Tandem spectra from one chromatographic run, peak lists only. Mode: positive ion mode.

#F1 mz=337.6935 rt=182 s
89.060		480
133.087		999
183.070		369
188.104		744
221.143		347
232.125		410
233.064		359
240.110		554
283.173		372
329.201		532

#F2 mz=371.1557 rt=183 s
133.106		407
213.153		423
233.074		323
266.958		469
282.998		388
296.009		327
337.677		849
347.901		473
348.155		999
350.869		446

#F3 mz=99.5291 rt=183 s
81.521		999
88.208		106
97.003		363
97.868		212
99.529		523

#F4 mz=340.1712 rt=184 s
89.059		793
124.079		141
133.085		999
134.087		144
155.093		179
177.113		452
221.131		203
283.175		310
316.003		145
328.097		139

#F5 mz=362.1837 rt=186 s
89.062		581
133.086		641
166.085		383
210.120		553
219.081		443
245.070		691
263.077		631
283.172		946
351.702		411
352.208		999

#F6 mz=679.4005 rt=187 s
133.085		999
177.109		463
484.808		306
498.796		348
512.270		327
569.222		388
593.272		442
596.139		379
610.157		312
679.402		739

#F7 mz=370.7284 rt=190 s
89.058		463
133.084		999
175.086		243
177.109		867
199.122		335
210.119		225
265.169		231
282.951		243
327.203		197
362.221		574

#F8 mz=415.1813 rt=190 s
145.020		185
207.053		293
233.075		198
252.096		187
289.060		208
382.204		227
392.185		999
392.691		229
393.198		202
396.242		254

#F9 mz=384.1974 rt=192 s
89.059		672
124.081		60
133.085		999
134.088		64
155.100		96
177.111		479
199.121		82
221.138		201
265.165		53
283.175		98

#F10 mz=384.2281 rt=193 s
89.060		746
133.086		999
134.088		88
155.097		89
177.111		552
199.125		105
221.137		179
239.148		81
265.160		79
283.174		130

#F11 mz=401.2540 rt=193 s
89.058		615
133.084		999
166.088		151
177.114		289
210.115		142
233.067		357
240.109		195
321.121		173
381.188		235
395.228		403

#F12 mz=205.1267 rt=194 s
165.119		23
178.121		102
179.121		18
180.001		32
181.032		26
196.129		61
205.130		999

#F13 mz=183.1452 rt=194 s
97.967		185
102.971		57
124.040		51
131.972		51
143.995		104
156.137		999
156.968		58
157.149		131
159.968		226
183.148		905

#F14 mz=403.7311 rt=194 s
87.042		89
89.059		738
133.085		999
134.090		107
177.114		381
206.922		86
219.127		133
221.138		224
283.180		87
327.198		133

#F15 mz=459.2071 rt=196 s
189.045		175
207.055		114
233.068		102
251.078		156
277.093		232
425.220		402
425.725		164
436.212		999
436.712		309
437.212		137

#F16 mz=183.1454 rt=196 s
100.075		276
120.986		142
143.986		121
149.985		112
151.066		111
155.106		150
156.139		999
157.142		176
159.965		164
179.117		195

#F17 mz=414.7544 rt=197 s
89.060		511
133.083		999
135.089		235
177.112		702
188.101		352
210.115		195
232.128		276
302.864		197
349.150		169
397.250		168

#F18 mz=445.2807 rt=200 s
89.059		693
133.088		999
177.114		468
229.101		420
244.120		394
279.041		404
280.922		430
319.122		491
359.906		484
439.261		935

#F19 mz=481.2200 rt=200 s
89.057		506
111.042		434
120.047		536
133.086		710
134.091		631
177.109		943
204.074		411
439.219		463
462.765		582
472.258		999

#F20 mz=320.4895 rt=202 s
152.061		422
189.040		727
196.084		661
207.052		531
233.069		999
240.109		531
249.119		432
251.079		826
277.094		719
284.138		612

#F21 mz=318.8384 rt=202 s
133.086		683
207.052		877
217.092		495
218.095		718
233.068		999
240.108		906
251.079		833
262.126		793
277.098		649
306.145		524

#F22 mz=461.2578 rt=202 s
89.059		618
107.070		108
133.085		999
177.110		657
178.116		115
188.102		110
221.139		188
232.124		118
283.176		143
461.265		106

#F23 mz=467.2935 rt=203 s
89.061		273
89.076		209
103.039		198
133.085		999
177.111		324
188.107		205
283.171		245
389.883		196
461.266		474
464.892		243

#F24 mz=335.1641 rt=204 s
89.059		428
174.068		409
189.042		552
218.098		999
233.066		790
240.107		675
251.079		576
277.095		767
321.119		432
333.064		990

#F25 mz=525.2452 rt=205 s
189.043		179
233.070		298
251.079		317
277.097		285
491.259		549
491.763		230
494.269		208
494.770		274
502.248		999
502.751		812

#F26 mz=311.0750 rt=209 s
119.086		228
155.187		225
156.022		287
156.077		232
175.935		245
184.941		210
251.141		235
265.097		245
277.089		215
311.077		999

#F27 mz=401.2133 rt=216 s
89.060		476
124.081		100
133.086		999
144.075		100
177.110		560
188.097		211
221.137		233
239.148		112
283.173		245
327.201		128

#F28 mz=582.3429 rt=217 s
89.059		999
133.086		704
177.110		992
221.140		941
243.147		507
263.149		478
265.173		361
558.550		364
566.768		405
579.300		383

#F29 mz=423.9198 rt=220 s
80.055		105
89.059		735
133.085		999
155.096		152
177.111		751
199.125		110
210.114		108
221.137		215
283.175		215
371.224		115

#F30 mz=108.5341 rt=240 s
86.026		231
98.513		999
106.523		284

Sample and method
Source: Homo sapiens
Mass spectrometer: maXis
Study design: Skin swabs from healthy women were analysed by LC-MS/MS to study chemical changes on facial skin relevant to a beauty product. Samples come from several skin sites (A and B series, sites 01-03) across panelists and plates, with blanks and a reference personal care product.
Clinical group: healthy
Extract: ethanol-water 1:1
Method: C18 reverse phase, ESI positive, maXis
Material: facial skin swab
Title: Shiseido skin samples
MassIVE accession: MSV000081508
